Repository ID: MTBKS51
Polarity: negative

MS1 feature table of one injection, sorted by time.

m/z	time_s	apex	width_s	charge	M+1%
1045.759	1028	1.5e1	5	-	-
878.675	1028	1.3e1	4	-	-
968.776	1028	4.3e1	3	-	-
1239.885	1028	3.8e1	4	-	-
670.505	1028	3.3e1	6	-	-
1302.922	1028	3.2e1	8	-	-
1144.825	1028	3.1e1	4	-	-
1013.802	1028	3.1e1	7	-	-
681.485	1028	2.7e1	4	-	-
883.667	1028	2.1e1	4	-	-
1094.842	1028	1.8e1	5	-	-
1186.834	1028	1.5e1	5	-	-
667.500	1028	1.2e1	4	-	-
1048.755	1029	3.3e1	5	-	-
1062.811	1029	2.9e1	3	-	-
886.682	1029	2.3e1	6	-	-
1117.845	1029	4.2e1	8	-	-
1241.902	1029	3.3e1	4	-	-
999.795	1029	3.2e1	9	-	-
1036.758	1029	2.5e1	5	-	-
926.232	1029	2.4e1	10	-	-
1115.840	1029	2.0e1	4	-	-
585.368	1030	5.3e1	7	-	-
860.573	1030	4.7e1	4	-	-
1225.890	1030	3.9e1	8	-	-
1011.808	1030	3.3e1	11	-	-
977.755	1030	3.0e1	5	-	-
1301.873	1030	2.9e1	3	-	-
1309.944	1030	2.3e1	3	-	-
875.657	1030	2.0e1	5	-	-
1171.848	1030	1.8e1	5	-	-
923.689	1030	3.0e1	6	-	-
1339.990	1030	2.3e1	4	-	-
1164.845	1030	1.9e1	6	-	-
1146.878	1031	3.7e1	4	-	-
1702.193	1031	3.4e1	9	-	-
899.677	1031	2.6e1	9	-	-
1198.911	1031	2.2e1	4	-	-
1365.952	1031	2.2e1	9	-	-
815.584	1032	4.2e1	5	-	-
930.674	1032	3.2e1	7	-	-
964.775	1032	2.3e1	5	-	-
682.505	1032	1.5e1	3	-	-
1281.934	1032	4.7e1	5	-	-
1102.813	1032	4.4e1	3	-	-
1351.994	1032	2.9e1	6	-	-
1059.790	1032	1.8e1	5	-	-
263.165	1032	1.6e1	5	-	-
1340.969	1032	1.6e1	4	-	-
1283.943	1033	3.8e1	5	-	-
1104.817	1033	3.7e1	7	-	-
760.618	1033	2.2e1	5	-	-
1086.829	1033	1.9e1	5	-	-
1116.846	1033	1.8e1	3	-	-
1271.929	1033	1.3e1	7	-	-
1198.927	1033	2.7e1	4	-	-
921.692	1033	2.7e1	3	-	-
1151.830	1033	2.5e1	7	-	-
1067.755	1033	2.1e1	6	-	-
1082.773	1033	1.3e1	5	-	-
1161.887	1034	4.5e1	5	-	-
558.396	1034	2.3e1	2	-	-
1354.953	1034	1.4e1	6	-	-
557.406	1034	4.2e1	4	-	-
917.669	1034	3.9e1	5	-	-
1296.905	1034	2.7e1	4	-	-
1226.866	1034	2.5e1	7	-	-
941.744	1034	1.8e1	5	-	-
1047.773	1035	5.2e1	7	1	75
1117.838	1035	5.2e1	5	-	-
1132.824	1035	3.9e1	5	-	-
994.765	1035	3.0e1	3	-	-
1157.831	1035	2.9e1	3	-	-
1226.895	1035	2.5e1	6	-	-
1241.846	1035	2.4e1	5	-	-
1100.835	1035	2.3e1	5	-	-
1057.776	1035	2.0e1	4	-	-
996.769	1035	1.7e1	2	-	-
178.847	1035	1.3e1	3	-	-
101.935	1035	5.6e1	4	-	-
136.896	1035	4.7e1	15	-	-
1337.974	1035	4.3e1	11	1	79
1267.908	1035	3.8e1	9	1	85
1700.194	1035	3.4e1	15	-	-
1176.893	1035	3.1e1	4	-	-
1104.833	1035	2.8e1	3	-	-
1155.850	1035	2.7e1	6	-	-
725.519	1035	2.6e1	7	-	-
968.793	1036	3.8e1	7	-	-
1354.002	1036	3.4e1	6	-	-
1146.859	1036	3.2e1	3	-	-
1118.819	1036	2.9e1	5	-	-
910.734	1036	2.5e1	6	-	-
1251.904	1036	2.3e1	6	-	-
482.343	1036	2.3e1	8	-	-
1009.804	1036	1.8e1	3	-	-
123.907	1036	1.7e1	4	-	-
1294.903	1036	1.6e1	8	-	-
929.679	1036	3.9e1	6	-	-
1130.850	1036	3.5e1	6	-	-
831.609	1037	3.6e1	4	-	-
1066.721	1037	3.1e1	5	-	-
1701.203	1037	3.0e1	4	-	-
1310.942	1037	3.0e1	10	-	-
1233.806	1037	1.9e1	5	-	-
1161.868	1037	5.6e1	11	-	-
698.513	1037	5.1e1	3	-	-
467.339	1037	4.8e1	3	-	-
1282.940	1037	4.3e1	6	-	-
982.768	1037	4.3e1	7	-	-
1225.898	1037	3.9e1	11	-	-
1352.980	1037	3.6e1	7	-	-
997.801	1037	3.5e1	5	-	-
1077.765	1037	3.1e1	6	-	-
1195.877	1037	2.7e1	5	-	-
1123.870	1037	2.5e1	3	-	-
102.937	1037	2.1e1	6	-	-
700.512	1038	3.1e1	3	-	-
873.665	1038	2.9e1	7	-	-
1036.765	1038	1.8e1	4	-	-
769.434	1038	5.2e1	6	-	-
1129.838	1038	4.1e1	5	-	-
1062.809	1038	2.2e1	4	-	-
771.463	1038	1.8e1	5	-	-
667.488	1038	1.5e1	3	-	-
1211.888	1039	4.9e1	12	-	-
759.608	1039	3.9e1	13	-	-
1296.936	1039	3.4e1	4	-	-
1092.816	1039	3.1e1	4	-	-
529.438	1039	2.4e1	4	-	-
1145.851	1040	4.2e1	6	-	-
1144.871	1040	2.5e1	5	-	-
701.489	1040	1.7e1	3	-	-
1131.842	1040	4.2e1	4	-	-
991.747	1040	2.1e1	6	-	-
486.282	1040	1.8e1	4	-	-
1252.884	1040	1.3e1	5	-	-
574.426	1040	1.3e1	4	-	-
1048.779	1041	3.5e1	8	-	-
775.567	1041	2.8e1	7	-	-
113.929	1041	5.0e1	10	-	-
1137.879	1041	2.5e1	4	-	-
926.235	1041	2.2e1	6	-	-
1111.749	1041	1.8e1	3	-	-
837.426	1041	1.6e1	4	-	-
199.852	1042	4.3e1	26	-	-
1099.821	1042	3.0e1	5	1	80
1241.909	1042	2.2e1	3	-	-
1141.830	1042	3.5e1	4	1	96
1225.867	1042	3.2e1	4	-	-
994.774	1042	2.7e1	5	-	-
1196.871	1042	2.4e1	4	-	-
1008.805	1042	2.2e1	3	-	-
599.376	1043	3.9e1	4	-	-
1295.927	1043	3.6e1	4	-	-
847.628	1043	3.2e1	7	-	-
830.641	1043	1.8e1	5	-	-
1160.875	1043	1.6e1	6	-	-
871.691	1043	1.3e1	5	-	-
528.454	1043	5.4e1	9	-	-
1149.864	1043	4.5e1	5	-	-
1143.865	1043	3.8e1	5	-	-
1323.920	1043	3.0e1	6	-	-
453.333	1043	2.5e1	3	-	-
1309.911	1043	2.5e1	5	-	-
1179.885	1043	2.4e1	4	-	-
952.778	1044	5.2e1	7	-	-
1197.913	1044	4.4e1	3	-	-
1240.901	1044	3.5e1	5	-	-
877.670	1044	2.0e1	4	-	-
201.859	1044	1.9e1	11	-	-
726.537	1044	1.8e1	10	-	-
1222.849	1044	1.4e1	5	-	-
1161.873	1044	4.7e1	3	-	-
1000.766	1044	2.0e1	5	-	-
1203.874	1044	1.2e1	4	-	-
916.674	1045	5.5e1	12	-	-
136.893	1045	5.1e1	15	-	-
1281.932	1045	5.0e1	3	1	92
899.665	1045	4.3e1	5	-	-
1011.803	1045	3.6e1	5	-	-
1104.823	1045	3.5e1	11	-	-
1353.978	1045	2.9e1	5	-	-
585.380	1045	2.4e1	6	-	-
714.167	1045	1.7e1	8	-	-
1211.873	1045	4.7e1	8	-	-
982.790	1045	3.9e1	5	-	-
929.687	1045	3.8e1	5	-	-
1352.010	1045	3.0e1	5	-	-
910.710	1045	2.8e1	5	-	-
1159.890	1045	2.5e1	3	-	-
1164.858	1045	2.5e1	4	-	-
1127.827	1045	2.3e1	4	-	-
178.851	1045	1.8e1	4	-	-
1283.956	1046	3.3e1	7	-	-
1175.871	1046	3.2e1	5	-	-
1061.792	1046	3.2e1	12	-	-
1180.854	1046	3.1e1	3	-	-
1109.841	1046	2.4e1	4	-	-
485.279	1046	5.3e1	5	-	-
